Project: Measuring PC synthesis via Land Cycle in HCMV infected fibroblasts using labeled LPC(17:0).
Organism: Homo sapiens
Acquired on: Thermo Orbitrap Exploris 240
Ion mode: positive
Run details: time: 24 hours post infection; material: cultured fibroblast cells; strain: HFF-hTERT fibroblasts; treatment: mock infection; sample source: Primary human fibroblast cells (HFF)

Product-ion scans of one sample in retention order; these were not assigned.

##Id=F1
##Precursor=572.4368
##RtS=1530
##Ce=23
63.811, 92
65.531, 100
69.414, 98
82.259, 83
99.040, 82
149.461, 87
240.883, 94
555.416, 94

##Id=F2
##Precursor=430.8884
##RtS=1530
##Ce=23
81.998, 43
188.034, 67
238.906, 50
359.028, 85
361.026, 100

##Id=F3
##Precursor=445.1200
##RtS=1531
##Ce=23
58.917, 55
68.976, 66
206.228, 61
215.144, 57
353.268, 52
359.028, 100

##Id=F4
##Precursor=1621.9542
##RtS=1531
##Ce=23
152.589, 26
173.838, 29
365.549, 34
399.328, 28
1062.111, 31
1621.966, 100

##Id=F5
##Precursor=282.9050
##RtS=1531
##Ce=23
51.760, 57
55.748, 67
71.664, 58
81.223, 68
88.368, 63
95.249, 67
106.416, 61
202.066, 100
257.966, 60

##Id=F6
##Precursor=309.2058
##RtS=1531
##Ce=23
54.623, 95
55.813, 84
56.702, 88
104.022, 100
131.940, 78
180.430, 89
239.477, 79

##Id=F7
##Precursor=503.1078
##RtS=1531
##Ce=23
125.854, 18
130.946, 16
149.045, 19
167.055, 27
281.051, 24
299.062, 74
415.037, 100

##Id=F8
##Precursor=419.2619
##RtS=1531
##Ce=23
63.942, 76
71.077, 95
166.951, 80
197.026, 89
340.112, 100

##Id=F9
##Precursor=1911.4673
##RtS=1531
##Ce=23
156.557, 76
185.858, 82
226.783, 80
255.636, 76
282.639, 74
284.768, 71
308.298, 76
345.124, 76
537.836, 100
600.634, 88

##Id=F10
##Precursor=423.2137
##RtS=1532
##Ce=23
51.081, 8
132.854, 7
189.181, 7
240.159, 7
335.856, 8
357.443, 7
423.214, 100

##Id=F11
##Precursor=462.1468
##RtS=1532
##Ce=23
135.868, 89
186.997, 88
191.989, 99
212.039, 87
214.152, 100
350.932, 87

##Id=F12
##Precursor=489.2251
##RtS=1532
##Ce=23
84.013, 97
214.264, 100
228.285, 98
271.211, 87
359.031, 97

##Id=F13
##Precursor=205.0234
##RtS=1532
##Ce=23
88.978, 15
158.807, 9
164.900, 9
203.085, 45
205.023, 100

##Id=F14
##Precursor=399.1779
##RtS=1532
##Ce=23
71.886, 2
92.000, 2
96.039, 2
399.178, 100

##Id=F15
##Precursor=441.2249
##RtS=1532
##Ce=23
55.032, 4
103.086, 4
336.741, 5
390.404, 5
418.505, 5
441.224, 100

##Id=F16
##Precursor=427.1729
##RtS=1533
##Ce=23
56.991, 17
103.055, 19
156.085, 21
192.035, 19
295.755, 23
352.819, 20
377.076, 24
427.172, 100

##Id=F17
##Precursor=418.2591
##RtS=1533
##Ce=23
85.110, 85
108.888, 85
208.064, 100
264.261, 92

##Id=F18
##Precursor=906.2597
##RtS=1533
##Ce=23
204.155, 46
299.062, 53
355.070, 78
356.074, 66
429.088, 75
430.088, 100
521.081, 53
521.802, 53
577.176, 52
665.188, 58
815.488, 58

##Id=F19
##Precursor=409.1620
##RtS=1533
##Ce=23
57.030, 19
81.096, 18
113.040, 17
136.011, 19
303.865, 19
318.794, 21
344.366, 20
409.161, 100

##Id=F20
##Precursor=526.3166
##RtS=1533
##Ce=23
75.393, 85
98.154, 80
128.822, 100
180.955, 89
224.477, 92
334.951, 90
375.138, 89

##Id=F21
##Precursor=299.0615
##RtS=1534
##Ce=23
195.840, 58
261.920, 56
299.062, 100

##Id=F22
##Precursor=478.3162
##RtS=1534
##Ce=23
59.086, 100
137.091, 82
153.196, 84
158.925, 96
159.128, 86
305.776, 86

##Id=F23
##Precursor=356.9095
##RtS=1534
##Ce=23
239.891, 41
278.970, 35
287.006, 100

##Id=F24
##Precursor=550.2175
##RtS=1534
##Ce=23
65.155, 87
91.545, 100
96.428, 88
98.652, 89
302.457, 85
471.935, 100

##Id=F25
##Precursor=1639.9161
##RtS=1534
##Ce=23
206.544, 74
210.894, 76
268.269, 75
353.334, 100

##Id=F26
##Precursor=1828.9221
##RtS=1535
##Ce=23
178.761, 67
686.570, 71
693.172, 68
754.299, 73
888.045, 79
1139.249, 75
1462.180, 100
1475.059, 96
1732.059, 83

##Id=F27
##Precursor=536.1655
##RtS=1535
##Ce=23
115.897, 25
133.073, 18
234.896, 17
281.052, 36
299.062, 100
354.768, 17
415.036, 31
439.740, 19
503.108, 29

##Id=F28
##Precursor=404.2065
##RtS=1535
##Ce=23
55.594, 89
57.018, 81
82.376, 98
102.379, 86
103.472, 91
119.758, 91
152.418, 100
171.859, 88
171.868, 80
198.542, 88
251.534, 87

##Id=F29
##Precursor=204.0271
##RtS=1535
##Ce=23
91.129, 12
96.008, 15
126.855, 13
190.056, 13
204.027, 100

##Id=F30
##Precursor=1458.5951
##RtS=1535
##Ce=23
221.878, 100
281.742, 82
349.363, 77
444.270, 78
798.060, 84
1241.291, 84
